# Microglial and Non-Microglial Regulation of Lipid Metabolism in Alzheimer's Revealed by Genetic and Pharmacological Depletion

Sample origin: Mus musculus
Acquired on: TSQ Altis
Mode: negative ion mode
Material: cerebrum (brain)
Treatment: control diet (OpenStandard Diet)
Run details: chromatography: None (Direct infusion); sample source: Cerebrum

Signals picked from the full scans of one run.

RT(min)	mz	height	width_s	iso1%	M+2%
0.28	971.8	5.7e4	5	-	-
0.28	961.0	5.3e4	3	-	-
0.29	677.2	1.3e5	5	-	-
0.29	804.1	1.2e5	10	-	-
0.29	699.1	1.1e5	8	-	-
0.29	806.2	1.0e5	7	-	-
0.29	998.6	9.4e4	3	-	-
0.29	551.8	9.2e4	7	-	-
0.29	643.2	9.2e4	10	-	-
0.29	700.0	9.0e4	5	-	-
0.29	628.4	8.5e4	10	-	-
0.29	807.8	8.0e4	7	-	-
0.29	624.2	7.7e4	4	-	-
0.29	930.7	7.5e4	5	68	-
0.29	922.2	5.9e4	5	-	-
0.29	941.6	5.7e4	9	-	-
0.29	934.6	5.4e4	2	-	-
0.29	996.5	4.1e4	10	-	-
0.30	840.2	1.1e5	5	-	-
0.30	592.5	9.5e4	10	-	-
0.30	784.1	9.3e4	3	-	-
0.30	749.1	8.3e4	6	-	-
0.30	740.2	8.1e4	3	-	-
0.30	880.0	8.0e4	13	-	-
0.30	602.2	7.6e4	5	-	-
0.30	945.9	7.1e4	11	72	-
0.30	924.7	6.7e4	4	-	-
0.30	926.6	6.0e4	10	-	-
0.30	901.2	5.4e4	4	-	-
0.30	908.8	5.3e4	13	-	-
0.31	500.4	1.4e5	3	-	-
0.31	659.7	1.2e5	5	-	-
0.31	692.3	1.1e5	10	-	-
0.31	630.7	1.0e5	5	-	-
0.31	828.6	1.0e5	6	-	-
0.31	707.1	8.5e4	8	-	-
0.31	781.7	8.1e4	4	-	-
0.31	680.0	7.3e4	8	-	-
0.31	956.5	6.6e4	8	-	-
0.31	972.8	6.0e4	5	-	-
0.31	987.8	5.9e4	11	-	-
0.31	654.4	5.6e4	6	-	-
0.31	951.1	4.9e4	12	-	-
0.32	587.6	9.4e4	12	-	-
0.32	741.7	8.6e4	13	-	-
0.32	918.6	7.9e4	11	-	-
0.32	944.1	7.2e4	5	-	-
0.32	859.9	6.6e4	3	-	-
0.32	984.5	5.5e4	6	-	-
0.33	681.3	9.4e4	5	-	-
0.33	627.2	9.1e4	4	-	-
0.33	657.4	8.1e4	3	-	-
0.33	633.4	7.5e4	18	-	-
0.33	525.5	7.3e4	5	-	-
0.33	953.7	6.7e4	7	-	-
0.33	626.4	6.3e4	8	-	-
0.33	969.6	5.6e4	7	-	-
0.33	948.4	5.0e4	4	-	-
0.33	678.0	1.3e5	6	-	-
0.33	572.7	1.2e5	25	-	-
0.33	830.6	1.2e5	3	-	-
0.33	533.7	1.1e5	11	-	-
0.33	621.6	8.3e4	20	-	-
0.33	978.7	8.1e4	7	-	-
0.33	962.4	7.7e4	10	-	-
0.33	613.3	7.6e4	6	-	-
0.33	732.4	6.1e4	8	-	-
0.33	982.0	4.5e4	4	-	-
0.34	863.9	1.3e5	9	-	-
0.34	833.6	1.3e5	5	-	-
0.34	727.8	1.2e5	6	-	-
0.34	724.0	1.0e5	7	-	-
0.34	619.5	1.0e5	4	-	-
0.34	706.4	1.0e5	12	-	-
0.34	632.8	9.7e4	4	-	-
0.34	717.7	8.2e4	9	-	-
0.34	664.1	8.0e4	7	-	-
0.34	879.2	7.5e4	7	-	-
0.34	617.9	7.3e4	4	-	-
0.34	904.3	6.6e4	4	74	-
0.34	616.1	6.3e4	3	-	-
0.34	674.9	6.1e4	6	-	-
0.34	969.8	3.9e4	5	-	-
0.35	811.5	1.2e5	6	-	-
0.35	733.4	9.7e4	8	-	-
0.35	816.1	9.6e4	3	-	-
0.35	690.6	9.4e4	5	-	-
0.35	756.3	8.8e4	3	-	-
0.35	625.2	8.3e4	5	-	-
0.35	593.3	7.9e4	4	-	-
0.35	614.6	7.9e4	8	-	-
0.35	921.7	7.6e4	4	-	-
0.35	952.8	6.6e4	8	-	-
0.35	984.2	5.8e4	12	-	-
0.35	935.9	4.4e4	4	-	-
0.36	757.5	1.6e5	4	-	-
0.36	721.6	1.3e5	9	-	-
0.36	712.6	1.1e5	8	-	-
0.36	824.7	1.1e5	3	-	-
0.36	732.8	1.0e5	5	-	-
0.36	856.4	9.8e4	7	-	-
0.36	730.1	9.3e4	4	-	-
0.36	731.0	8.7e4	4	-	-
0.36	936.5	8.7e4	3	-	-
0.36	635.1	8.4e4	4	-	-
0.36	609.2	8.2e4	6	-	-
0.36	610.4	7.7e4	4	-	-
0.36	510.8	7.3e4	12	-	-
0.36	509.5	7.3e4	9	-	-
0.36	912.8	7.0e4	5	92	-
0.36	895.3	6.4e4	8	-	-
0.36	655.9	6.2e4	7	-	-
0.36	985.1	6.0e4	6	-	-
0.36	992.9	6.0e4	15	-	-
0.37	852.1	1.3e5	4	-	-
0.37	850.6	1.2e5	10	-	-
0.37	549.5	9.9e4	6	-	-
0.37	673.2	9.7e4	4	-	-
0.37	656.4	9.5e4	8	-	-
0.37	702.0	9.4e4	4	-	-
0.37	503.6	9.0e4	5	-	-
0.37	677.5	8.7e4	6	-	-
0.37	671.3	8.7e4	16	-	-
0.37	902.7	8.2e4	8	-	-
0.37	801.7	7.9e4	5	-	-
0.37	991.5	7.6e4	4	-	-
0.37	694.1	7.2e4	6	-	-
0.37	985.6	6.5e4	13	-	-
0.37	597.3	6.4e4	4	-	-
0.38	840.6	1.6e5	6	-	-
0.38	736.5	1.1e5	13	-	-
0.38	680.4	1.0e5	12	-	-
0.38	604.7	9.8e4	17	-	-
0.38	569.8	9.6e4	22	-	-
0.38	696.7	9.0e4	5	-	-
0.38	918.3	6.9e4	4	-	-
0.38	911.0	6.8e4	4	-	-
0.38	959.9	6.5e4	2	-	-
0.38	511.3	6.1e4	7	-	-
0.38	944.9	5.4e4	11	-	-
0.38	820.2	1.2e5	3	-	-
0.38	847.3	9.4e4	3	-	-
0.38	783.0	9.1e4	5	-	-
0.38	844.2	8.4e4	5	-	-
0.38	702.8	8.4e4	5	-	-
0.38	942.1	6.9e4	4	-	-
0.38	871.5	6.9e4	5	-	-
0.39	573.6	1.3e5	16	-	-
0.39	754.4	1.1e5	7	-	-
0.39	866.3	1.0e5	4	-	-
0.39	900.7	8.1e4	7	70	-
0.39	672.7	8.0e4	8	-	-
0.39	612.0	7.9e4	5	-	-
0.39	966.8	7.7e4	4	-	-
0.39	697.5	7.1e4	2	-	-
0.39	968.6	6.8e4	8	-	-
0.39	945.3	6.5e4	3	-	-
0.39	532.0	5.1e4	4	-	-
0.40	817.6	1.3e5	6	-	-
0.40	804.8	1.2e5	10	-	-
0.40	688.0	1.1e5	11	-	-
0.40	738.3	1.1e5	11	-	-
0.40	653.1	9.4e4	12	-	-
0.40	987.2	9.2e4	7	-	-
0.40	877.3	8.3e4	3	-	-
0.40	854.7	7.5e4	15	-	-
0.40	823.9	7.5e4	5	-	-
0.40	956.7	7.1e4	4	-	-
0.40	946.9	6.7e4	3	-	-
0.40	990.4	5.4e4	4	-	-
0.40	950.5	5.4e4	4	-	-
0.40	954.9	4.9e4	13	-	-
0.41	695.4	1.1e5	4	-	-
0.41	668.3	1.1e5	5	-	-
0.41	905.7	9.8e4	10	-	-
0.41	996.7	8.9e4	5	-	-
0.41	608.7	8.5e4	7	-	-
0.41	614.8	8.5e4	5	-	-
0.41	713.6	8.4e4	14	-	-
0.41	896.2	8.1e4	3	-	-
0.41	970.5	5.6e4	10	-	-
0.41	938.9	5.0e4	4	-	-
0.41	977.4	4.7e4	7	-	-
0.42	505.3	1.9e5	2	-	-
0.42	718.4	1.2e5	8	-	-
0.42	745.7	1.2e5	4	-	-
0.42	509.1	1.1e5	2	-	-
0.42	644.6	1.1e5	15	-	-
0.42	798.5	1.1e5	4	-	-
0.42	663.6	1.0e5	7	-	-
0.42	702.3	8.8e4	2	-	-
0.42	960.6	8.4e4	12	-	-
0.42	649.2	8.4e4	7	-	-
0.42	932.2	7.1e4	2	-	-
0.42	935.5	6.9e4	4	-	-
0.42	868.2	5.8e4	9	-	-
0.42	952.1	5.2e4	6	-	-
0.43	776.6	2.0e5	7	-	-
0.43	728.2	1.1e5	6	-	-
0.43	787.7	1.1e5	5	-	-
